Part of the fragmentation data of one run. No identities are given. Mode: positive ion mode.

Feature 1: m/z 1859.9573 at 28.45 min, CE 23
783.575 ... 100.0, 173.778 ... 97.5, 658.248 ... 95.1, 232.101 ... 95.1, 247.669 ... 92.7, 772.073 ... 89.9, 484.436 ... 88.1, 372.292 ... 87.0, 152.702 ... 86.4.

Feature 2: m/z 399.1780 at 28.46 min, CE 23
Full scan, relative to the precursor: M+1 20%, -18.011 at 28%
399.178 ... 100.0, 228.970 ... 3.3, 143.068 ... 2.2, 228.958 ... 2.1, 129.102 ... 2.1, 65.902 ... 2.0, 331.775 ... 2.0, 188.138 ... 1.9, 229.233 ... 1.9, 202.961 ... 1.9, 293.879 ... 1.8.

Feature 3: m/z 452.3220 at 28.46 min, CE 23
228.969 ... 100.0, 70.762 ... 82.4, 209.411 ... 81.1, 293.483 ... 74.9, 359.812 ... 71.2, 68.391 ... 67.3, 110.892 ... 65.7, 68.229 ... 65.6, 53.612 ... 64.6.

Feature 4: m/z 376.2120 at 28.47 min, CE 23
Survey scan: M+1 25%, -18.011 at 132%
228.972 ... 100.0, 123.913 ... 76.1, 88.978 ... 72.5, 228.960 ... 71.2, 202.901 ... 66.5, 271.752 ... 61.5.

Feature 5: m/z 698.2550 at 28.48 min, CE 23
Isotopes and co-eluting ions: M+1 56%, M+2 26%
112.151 ... 100.0, 88.978 ... 99.9, 363.370 ... 99.3, 358.997 ... 98.3, 629.870 ... 97.8, 645.361 ... 95.4, 221.084 ... 92.7, 368.074 ... 92.2, 211.774 ... 89.0.

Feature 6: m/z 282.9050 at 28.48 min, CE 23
92.898 ... 100.0, 124.997 ... 94.2, 66.031 ... 94.1, 270.259 ... 85.6.

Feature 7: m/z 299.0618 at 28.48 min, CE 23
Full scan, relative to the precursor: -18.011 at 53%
281.051 ... 100.0, 294.088 ... 76.7, 201.981 ... 76.0.

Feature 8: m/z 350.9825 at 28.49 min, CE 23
228.969 ... 100.0, 90.977 ... 95.0, 283.207 ... 82.2, 139.833 ... 74.9, 291.307 ... 68.1, 343.348 ... 66.7, 98.059 ... 65.5, 132.026 ... 64.6.

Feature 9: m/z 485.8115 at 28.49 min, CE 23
202.066 ... 100.0, 228.972 ... 56.4, 260.226 ... 46.4, 346.895 ... 45.2, 256.308 ... 41.7, 126.119 ... 41.2, 137.989 ... 39.6, 209.035 ... 39.5.

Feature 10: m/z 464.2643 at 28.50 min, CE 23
202.089 ... 100.0, 225.147 ... 60.6, 384.460 ... 51.2, 334.976 ... 47.3, 108.003 ... 45.3, 114.902 ... 44.5.

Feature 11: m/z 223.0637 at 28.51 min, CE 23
223.064 ... 100.0, 203.085 ... 87.6, 100.011 ... 18.8, 68.880 ... 17.5, 83.030 ... 17.3, 93.011 ... 15.4.

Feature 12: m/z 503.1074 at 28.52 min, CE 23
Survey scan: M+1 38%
415.036 ... 100.0, 299.062 ... 84.7, 202.066 ... 75.0, 281.051 ... 71.4, 167.056 ... 58.3, 149.045 ... 37.5, 427.810 ... 34.1, 366.842 ... 31.5, 240.964 ... 30.6.

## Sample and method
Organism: Homo sapiens
Instrument: Thermo Orbitrap Exploris 240
Sample: material: cultured fibroblast cells; strain: HFF-hTERT fibroblasts; treatment: mock infection; time: 72 hours post infection; chromatography: Reversed phase; Phenomenex Kinetex C18 (100 x 2.1mm,2.6um)
Project: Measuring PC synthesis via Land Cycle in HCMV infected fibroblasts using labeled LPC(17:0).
